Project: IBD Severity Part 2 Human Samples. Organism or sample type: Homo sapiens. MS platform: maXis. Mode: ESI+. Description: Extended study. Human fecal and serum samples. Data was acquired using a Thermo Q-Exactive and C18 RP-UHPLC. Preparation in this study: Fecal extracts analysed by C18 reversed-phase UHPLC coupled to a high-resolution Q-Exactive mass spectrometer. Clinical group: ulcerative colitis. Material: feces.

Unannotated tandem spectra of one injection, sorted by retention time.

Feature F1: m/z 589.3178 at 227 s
strong (>30%): 589.3111
medium (5-30%): 586.3066
weak (<5%): 86.0966 133.0872 134.0422 180.0968 415.1310 519.1129 573.2679 586.8032

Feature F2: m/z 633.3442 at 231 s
strong (>30%): 633.3351
medium (5-30%): 630.3257 630.8312 631.3311
weak (<5%): 87.0451 111.0432 133.0867 177.1135 463.2469 566.2924

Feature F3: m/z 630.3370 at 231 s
strong (>30%): 313.1526 580.9218 628.2704 630.3291
medium (5-30%): 287.1503 303.0602 376.2025 611.9459 615.8800 628.3146

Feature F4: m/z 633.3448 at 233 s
strong (>30%): 633.3367
medium (5-30%): 89.0590 133.0870 630.3323 630.8287
weak (<5%): 177.1124 243.1330 261.1340 481.2539 502.8760

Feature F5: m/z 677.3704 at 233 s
strong (>30%): 677.3622
medium (5-30%): 133.0842 393.2060 464.2117 490.1855 522.2101 534.0135 621.1694 674.3537 674.8567

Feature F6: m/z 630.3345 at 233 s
strong (>30%): 89.0584 133.0854 630.3350
medium (5-30%): 309.0789 563.2174 573.3238 577.6470 596.6121 622.0345 628.2328

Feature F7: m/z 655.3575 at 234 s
strong (>30%): 655.3502
medium (5-30%): 652.3519 652.8405
weak (<5%): 133.0822 155.0709 177.1114 273.2147 443.3175 653.2764 653.3480

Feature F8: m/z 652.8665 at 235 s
strong (>30%): 133.0838 135.0726 303.1699 384.1681 410.2978 412.3307 440.2469 443.3111 585.4748 651.2111

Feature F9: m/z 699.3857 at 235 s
strong (>30%): 699.3830
medium (5-30%): 189.0878 622.0247 644.0089 680.2980 696.3580 696.8738 697.3688

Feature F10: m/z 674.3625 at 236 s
strong (>30%): 89.0595 133.0843 261.1281 303.1718 349.1865 468.1667 481.2596 488.1450 552.2677 672.2645

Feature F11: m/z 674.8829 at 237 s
strong (>30%): 133.0866 151.0941 166.0835 177.1097 468.1637 622.0241
medium (5-30%): 298.6850 327.1882 593.2542 624.7452

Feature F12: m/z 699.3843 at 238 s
strong (>30%): 699.3801
medium (5-30%): 133.0838 644.0136 696.3695 696.8723 697.3621
weak (<5%): 177.1118 542.0276 615.2313 616.2408

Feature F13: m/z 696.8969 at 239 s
strong (>30%): 89.0606 133.0843 261.1248 331.1767 615.2392 622.0339
medium (5-30%): 587.8758

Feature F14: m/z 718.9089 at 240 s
strong (>30%): 89.0578 133.0844 613.3366 717.1732

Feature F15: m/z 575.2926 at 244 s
strong (>30%): 311.1380 452.2162
medium (5-30%): 148.0779 164.0714 166.0867 287.1400 312.1442 313.1555 453.2213 454.2291

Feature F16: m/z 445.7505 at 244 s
strong (>30%): 428.3148 430.3309 445.7461
medium (5-30%): 273.2229 429.3193 431.3340
weak (<5%): 362.1214 372.7278 401.3138

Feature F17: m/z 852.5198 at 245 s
strong (>30%): 852.5095
weak (<5%): 226.9538 850.5034

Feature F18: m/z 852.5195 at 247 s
strong (>30%): 852.5091
weak (<5%): 180.1017 226.9545 664.7463

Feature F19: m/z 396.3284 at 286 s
strong (>30%): 396.3260
medium (5-30%): 81.0691 98.0956 152.1445
weak (<5%): 70.0641 147.1161 250.1554 313.8178

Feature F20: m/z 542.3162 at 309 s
strong (>30%): 317.2264 335.2365 353.2467
medium (5-30%): 227.1395 253.1573 307.2404 336.2412 354.2511 488.2805 506.2910

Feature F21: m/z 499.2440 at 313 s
strong (>30%): 453.2600 454.2625
medium (5-30%): 246.1620 355.2606 445.2402 451.2467 455.2613 470.2417 471.2658
weak (<5%): 469.2373

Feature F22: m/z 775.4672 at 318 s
strong (>30%): 775.4591
weak (<5%): 595.8876

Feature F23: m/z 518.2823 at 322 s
strong (>30%): 413.2361 431.2460 449.2589 467.2673
medium (5-30%): 395.2241 414.2363 432.2492 450.2647 468.2691
weak (<5%): 469.2763

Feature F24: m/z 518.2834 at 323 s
strong (>30%): 395.2278 413.2393 431.2457 449.2562 467.2674 468.2746
medium (5-30%): 396.2320 414.2401 432.2503 450.2624

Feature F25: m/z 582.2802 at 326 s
strong (>30%): 582.2738
medium (5-30%): 255.2090 459.1713 476.7100 547.2593 564.2592 565.2621
weak (<5%): 407.1680 520.2720

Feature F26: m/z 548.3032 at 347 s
strong (>30%): 548.2975
medium (5-30%): 530.2938 532.2960
weak (<5%): 136.9208 422.4928 500.5818 531.2881

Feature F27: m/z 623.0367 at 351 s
strong (>30%): 540.0061 623.0310
medium (5-30%): 351.9602 393.9702 413.9727 415.9696 455.9897 475.9945 477.9885 558.0130

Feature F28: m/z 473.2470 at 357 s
strong (>30%): 431.2470 449.2558
medium (5-30%): 135.0062 189.1285 395.2228 413.2303 415.2793 450.2640 467.2700 468.2744

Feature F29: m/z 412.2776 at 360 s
strong (>30%): 357.2782
medium (5-30%): 161.1310 163.1489 338.9180 353.8871

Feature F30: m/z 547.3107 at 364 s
strong (>30%): 492.3095 493.3109 532.3044
medium (5-30%): 175.1498 236.0941 339.2673 340.2679 510.3250 511.3241 533.3272
